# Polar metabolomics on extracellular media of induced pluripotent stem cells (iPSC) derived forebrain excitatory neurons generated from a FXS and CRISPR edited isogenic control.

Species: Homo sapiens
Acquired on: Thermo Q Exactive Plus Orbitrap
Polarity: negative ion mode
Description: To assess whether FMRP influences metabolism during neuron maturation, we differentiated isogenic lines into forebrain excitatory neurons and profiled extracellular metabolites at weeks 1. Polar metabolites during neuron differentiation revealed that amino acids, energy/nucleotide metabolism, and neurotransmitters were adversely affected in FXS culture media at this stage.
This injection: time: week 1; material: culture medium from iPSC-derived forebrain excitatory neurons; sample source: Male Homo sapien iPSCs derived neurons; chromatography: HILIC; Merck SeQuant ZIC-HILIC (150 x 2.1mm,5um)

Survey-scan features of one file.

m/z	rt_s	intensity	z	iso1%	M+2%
172.070	615	3.5e4	-	-	-
217.109	615	3.4e4	-	-	-
115.050	615	3.4e4	-	-	-
164.065	615	3.4e4	-	-	-
93.045	617	6.1e4	-	-	-
187.108	617	5.2e4	-	-	-
212.057	617	4.5e4	-	-	-
218.104	617	3.4e4	-	-	-
197.082	617	3.3e4	-	-	-
154.946	618	1.2e5	-	-	-
148.062	618	5.8e4	-	-	-
132.039	618	5.4e4	-	-	-
152.926	618	5.0e4	-	-	-
217.073	618	5.0e4	-	-	-
115.029	618	5.0e4	-	-	-
76.003	618	4.0e4	-	-	-
123.030	618	3.6e4	-	-	-
119.035	618	3.6e4	-	-	-
207.088	618	3.5e4	-	-	-
111.019	619	2.4e5	-	-	-
132.019	619	7.8e4	-	-	-
84.019	619	4.5e4	-	-	-
115.014	619	3.3e4	-	-	-
172.957	621	2.8e5	-	-	-
131.090	621	2.3e5	-	-	-
156.066	621	4.2e4	-	-	-
77.968	621	3.7e4	-	-	-
228.932	622	5.1e4	-	-	-
121.028	624	1.8e5	-	-	-
233.087	624	1.0e5	1	17	-
222.915	624	5.0e4	-	-	-
425.081	625	1.0e5	1	15	8
264.101	627	8.4e4	-	-	-
176.941	627	7.1e4	-	-	-
216.928	627	5.0e4	-	-	-
174.946	627	4.8e4	-	-	-
207.088	627	4.1e4	-	-	-
164.065	627	3.4e4	-	-	-
163.039	627	3.3e4	-	-	-
119.043	627	3.2e4	-	-	-
196.935	628	3.9e4	-	-	-
137.046	628	3.5e4	-	-	-
219.562	630	1.8e5	2	15	-
182.056	630	4.2e4	-	-	-
192.919	631	6.1e4	-	-	-
136.949	631	6.1e4	-	-	-
117.055	631	3.4e4	-	-	-
188.954	631	3.3e4	-	-	-
440.133	632	2.6e5	1	22	3
162.959	632	9.5e4	-	-	-
74.992	634	1.6e5	-	-	-
122.975	634	5.7e4	-	-	-
90.932	634	4.4e4	-	-	-
246.930	634	3.6e4	-	-	-
199.969	635	3.0e5	-	-	-
90.008	635	2.8e5	-	-	-
97.003	635	4.4e4	-	-	-
352.089	635	3.8e4	1	10	-
201.089	635	3.7e4	-	-	-
262.908	635	3.3e4	-	-	-
180.957	637	7.5e4	-	-	-
126.935	638	2.9e5	-	-	-
148.961	638	5.1e4	-	-	-
140.965	638	4.8e4	-	-	-
122.966	638	4.6e4	-	-	-
281.151	640	3.8e4	-	-	-
156.942	641	8.9e4	-	-	-
146.965	641	4.6e4	-	-	-
139.006	641	3.3e4	-	-	-
74.023	643	2.0e5	-	-	-
173.046	643	1.9e5	-	-	-
144.056	643	1.8e5	-	-	-
138.066	643	1.6e5	-	-	-
108.038	643	1.2e5	-	-	-
228.089	643	1.1e5	-	-	-
196.062	643	1.1e5	-	-	-
156.056	643	9.4e4	-	-	-
158.071	643	9.3e4	-	-	-
211.073	643	8.8e4	-	-	-
203.093	643	7.7e4	-	-	-
143.035	643	7.3e4	-	-	-
176.057	643	7.2e4	-	-	-
199.073	643	7.1e4	-	-	-
104.024	643	6.9e4	-	-	-
176.082	643	5.8e4	-	-	-
188.093	643	5.7e4	-	-	-
223.073	643	5.5e4	-	-	-
123.030	643	5.2e4	-	-	-
190.062	643	5.0e4	-	-	-
172.070	643	4.9e4	-	-	-
227.105	643	4.7e4	-	-	-
224.916	643	4.6e4	-	-	-
212.057	643	4.4e4	-	-	-
220.084	643	4.2e4	-	-	-
218.068	643	4.1e4	-	-	-
218.104	643	3.6e4	-	-	-
136.961	643	3.6e4	-	-	-
189.041	643	3.6e4	-	-	-
246.100	643	3.5e4	-	-	-
249.089	643	3.4e4	-	-	-
149.082	643	3.4e4	-	-	-
187.098	643	3.4e4	-	-	-
226.109	643	3.3e4	-	-	-
122.071	643	3.2e4	-	-	-
232.084	643	4.8e4	-	-	-
174.078	644	8.6e4	-	-	-
199.062	644	7.1e4	-	-	-
321.131	644	5.4e4	1	10	10
219.088	644	4.1e4	-	-	-
374.950	647	3.4e4	-	-	-
120.019	649	1.1e5	-	-	-
135.030	649	1.1e5	-	-	-
276.973	649	9.8e4	1	4	-
161.082	649	9.4e4	-	-	-
132.019	649	9.0e4	-	-	-
243.100	649	7.0e4	-	-	-
135.019	649	6.9e4	-	-	-
162.030	649	6.0e4	-	-	-
115.029	649	5.2e4	-	-	-
115.014	649	4.9e4	-	-	-
146.046	649	4.9e4	-	-	-
108.032	649	4.5e4	-	-	-
187.073	649	4.5e4	-	-	-
197.083	649	4.3e4	-	-	-
84.019	649	4.1e4	-	-	-
298.955	649	3.8e4	-	-	-
207.088	649	3.6e4	-	-	-
222.078	649	3.5e4	-	-	-
123.038	649	3.4e4	-	-	-
160.070	649	3.3e4	-	-	-
126.030	649	3.3e4	-	-	-
131.043	649	3.3e4	-	-	-
100.003	649	3.2e4	-	-	-
194.905	650	1.3e5	-	-	-
106.980	651	3.9e4	-	-	-
149.054	651	3.8e4	-	-	-
163.039	651	3.2e4	-	-	-
174.016	653	5.7e4	-	-	-
126.935	654	2.8e5	-	-	-
88.987	654	2.7e5	-	-	-
256.990	654	5.5e4	-	-	-
192.910	654	4.7e4	-	-	-
240.871	655	3.2e4	-	-	-
165.040	656	7.8e4	-	-	-
216.918	656	5.0e4	-	-	-
72.008	656	4.1e4	-	-	-
229.073	656	3.6e4	-	-	-
209.030	656	3.4e4	-	-	-
332.969	656	2.5e5	1	7	-
252.915	656	9.2e4	-	-	-
130.040	657	3.0e5	-	-	-
136.051	657	2.9e5	-	-	-
158.934	657	8.8e4	-	-	-
115.029	657	5.2e4	-	-	-
203.057	657	5.0e4	-	-	-
270.926	657	4.1e4	-	-	-
187.073	657	3.9e4	-	-	-
172.070	657	3.8e4	-	-	-
144.019	657	3.7e4	-	-	-
122.071	657	3.3e4	-	-	-
220.084	657	3.2e4	-	-	-
121.028	659	2.1e5	-	-	-
79.956	659	1.2e5	-	-	-
165.074	659	4.0e4	-	-	-
103.039	659	3.9e4	-	-	-
260.873	659	3.7e4	-	-	-
152.917	660	8.4e4	-	-	-
374.941	660	6.3e4	-	-	-
314.877	660	5.9e4	-	-	-
96.955	662	2.7e5	-	-	-
96.989	662	1.1e5	-	-	-
96.954	662	8.6e4	-	-	-
140.045	662	6.4e4	-	-	-
94.040	662	5.0e4	-	-	-
175.936	662	4.6e4	-	-	-
94.037	662	3.8e4	-	-	-
117.055	663	3.4e4	-	-	-
450.791	663	6.9e4	-	-	-
107.043	665	2.7e5	-	-	-
146.035	665	2.1e5	-	-	-
78.958	665	2.0e5	-	-	-
142.050	665	2.0e5	-	-	-
119.024	665	1.8e5	-	-	-
195.926	665	1.7e5	-	-	-
158.046	665	1.7e5	-	-	-
201.078	665	1.6e5	-	-	-
117.020	665	1.6e5	-	-	-
164.046	665	1.4e5	-	-	-
123.019	665	1.3e5	-	-	-
94.003	665	1.2e5	-	-	-
147.030	665	1.1e5	-	-	-
159.030	665	1.1e5	-	-	-
146.054	665	9.6e4	-	-	-
239.105	665	8.6e4	-	-	-
155.035	665	8.5e4	-	-	-
158.035	665	8.5e4	-	-	-
205.073	665	8.4e4	-	-	-
196.885	665	7.9e4	-	-	-
229.084	665	7.7e4	-	-	-
226.073	665	7.6e4	-	-	-
